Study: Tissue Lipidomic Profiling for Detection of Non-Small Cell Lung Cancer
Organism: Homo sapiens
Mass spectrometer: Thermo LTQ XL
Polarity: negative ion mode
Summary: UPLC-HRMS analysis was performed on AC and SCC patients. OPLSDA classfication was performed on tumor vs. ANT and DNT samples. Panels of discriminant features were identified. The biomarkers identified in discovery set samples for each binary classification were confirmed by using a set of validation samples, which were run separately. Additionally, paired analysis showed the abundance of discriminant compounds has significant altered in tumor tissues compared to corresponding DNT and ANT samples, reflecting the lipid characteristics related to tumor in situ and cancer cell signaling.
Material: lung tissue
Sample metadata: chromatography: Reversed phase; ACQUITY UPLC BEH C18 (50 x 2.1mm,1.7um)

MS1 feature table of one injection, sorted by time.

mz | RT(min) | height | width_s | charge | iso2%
132.0191 | 0.35 | 3.1e5 | 7 | - | -
107.0237 | 0.37 | 4.6e5 | 8 | - | -
134.0348 | 0.37 | 3.3e5 | 21 | - | -
279.0893 | 0.41 | 4.8e5 | 7 | - | -
136.8621 | 0.44 | 5.2e5 | 5 | - | -
172.9905 | 0.46 | 5.0e5 | 8 | - | -
308.0991 | 0.46 | 4.4e5 | 8 | - | -
218.1030 | 0.46 | 4.2e5 | 6 | - | -
165.0395 | 0.46 | 3.6e5 | 10 | - | -
282.0846 | 0.46 | 3.5e5 | 12 | - | -
139.0059 | 0.46 | 2.3e5 | 15 | - | -
115.0023 | 0.46 | 2.1e5 | 8 | - | -
282.0207 | 0.48 | 5.6e5 | 5 | - | -
250.9483 | 0.48 | 5.6e5 | 5 | - | -
160.9144 | 0.48 | 4.9e5 | 8 | - | -
364.8779 | 0.48 | 4.8e5 | 8 | - | -
206.0010 | 0.48 | 4.5e5 | 11 | - | -
293.9742 | 0.48 | 4.5e5 | 10 | - | -
290.8557 | 0.48 | 4.4e5 | 6 | - | -
162.9116 | 0.48 | 3.8e5 | 8 | - | -
150.0163 | 0.48 | 3.7e5 | 8 | - | -
103.9752 | 0.48 | 3.5e5 | 9 | - | -
432.8657 | 0.48 | 3.4e5 | 8 | - | -
288.7694 | 0.48 | 3.3e5 | 5 | - | -
308.9165 | 0.48 | 3.1e5 | 11 | - | -
374.9070 | 0.48 | 3.1e5 | 10 | - | -
370.8234 | 0.48 | 3.0e5 | 7 | - | -
343.9012 | 0.48 | 2.9e5 | 5 | - | -
607.1267 | 0.48 | 2.3e5 | 6 | - | -
583.1657 | 0.48 | 2.2e5 | 5 | - | -
303.0505 | 0.48 | 2.1e5 | 5 | - | -
180.0585 | 0.48 | 1.4e5 | 16 | - | -
236.8448 | 0.50 | 5.3e5 | 5 | - | -
300.7491 | 0.50 | 5.3e5 | 7 | - | -
398.8997 | 0.50 | 4.9e5 | 9 | - | -
214.0328 | 0.50 | 4.8e5 | 14 | - | -
170.9468 | 0.50 | 4.7e5 | 3 | - | -
301.9164 | 0.50 | 4.7e5 | 9 | - | -
187.9902 | 0.50 | 4.7e5 | 5 | - | -
380.8520 | 0.50 | 4.7e5 | 7 | - | -
110.8976 | 0.50 | 4.6e5 | 7 | - | -
284.0186 | 0.50 | 4.5e5 | 6 | - | -
243.9574 | 0.50 | 4.4e5 | 10 | - | -
252.9455 | 0.50 | 4.4e5 | 5 | - | -
244.8766 | 0.50 | 4.2e5 | 9 | - | -
440.8079 | 0.50 | 4.1e5 | 5 | - | -
209.0661 | 0.50 | 4.0e5 | 12 | - | -
310.7781 | 0.50 | 4.0e5 | 5 | - | -
296.8011 | 0.50 | 3.9e5 | 7 | - | -
411.1285 | 0.50 | 3.7e5 | 9 | - | -
357.8781 | 0.50 | 3.7e5 | 7 | - | -
300.0476 | 0.50 | 3.6e5 | 10 | - | -
226.8158 | 0.50 | 3.5e5 | 7 | - | -
354.8496 | 0.50 | 3.5e5 | 8 | - | -
551.1746 | 0.50 | 3.2e5 | 10 | - | -
535.1804 | 0.50 | 3.1e5 | 10 | - | -
276.0773 | 0.50 | 3.0e5 | 15 | - | -
302.7462 | 0.50 | 2.8e5 | 5 | - | -
309.9481 | 0.50 | 2.4e5 | 10 | - | -
138.0549 | 0.50 | 2.2e5 | 10 | - | -
289.0681 | 0.50 | 2.0e5 | 6 | - | -
308.7811 | 0.50 | 1.8e5 | 5 | - | -
322.8933 | 0.52 | 5.6e5 | 10 | - | -
299.9192 | 0.52 | 5.6e5 | 10 | - | -
292.9870 | 0.52 | 5.3e5 | 9 | - | -
171.0113 | 0.52 | 5.1e5 | 10 | - | -
161.9929 | 0.52 | 4.8e5 | 9 | - | -
272.9294 | 0.52 | 4.8e5 | 6 | - | -
240.0488 | 0.52 | 4.8e5 | 8 | - | -
360.9746 | 0.52 | 4.7e5 | 8 | - | -
203.0200 | 0.52 | 4.7e5 | 10 | - | -
314.8619 | 0.52 | 4.4e5 | 9 | - | -
180.0657 | 0.52 | 4.2e5 | 12 | - | -
215.0532 | 0.52 | 4.1e5 | 8 | - | -
234.8477 | 0.52 | 4.0e5 | 7 | - | -
427.1228 | 0.52 | 4.0e5 | 8 | - | -
333.1108 | 0.52 | 3.9e5 | 9 | - | -
431.1411 | 0.52 | 3.8e5 | 6 | - | -
116.0704 | 0.52 | 3.7e5 | 12 | - | -
164.0377 | 0.52 | 3.6e5 | 11 | - | -
304.0029 | 0.52 | 3.5e5 | 11 | - | -
113.0231 | 0.52 | 3.2e5 | 14 | - | -
189.0041 | 0.52 | 2.9e5 | 5 | - | -
231.0627 | 0.52 | 2.8e5 | 12 | - | -
101.0230 | 0.52 | 2.8e5 | 16 | - | -
400.9098 | 0.52 | 2.8e5 | 10 | - | -
367.1059 | 0.52 | 2.7e5 | 10 | - | -
367.9070 | 0.52 | 2.7e5 | 7 | - | -
256.9029 | 0.52 | 2.6e5 | 10 | - | -
255.0875 | 0.52 | 2.6e5 | 16 | - | -
424.8784 | 0.52 | 2.6e5 | 6 | - | -
129.9745 | 0.52 | 2.5e5 | 7 | - | -
328.8388 | 0.52 | 2.5e5 | 8 | - | -
173.0812 | 0.52 | 2.4e5 | 13 | - | -
146.0812 | 0.52 | 2.1e5 | 12 | - | -
289.0754 | 0.52 | 1.9e5 | 15 | - | -
315.1751 | 0.52 | 1.7e5 | 9 | - | -
190.0537 | 0.54 | 5.7e5 | 11 | - | -
150.0411 | 0.54 | 5.3e5 | 12 | - | -
247.0438 | 0.54 | 5.2e5 | 6 | - | -
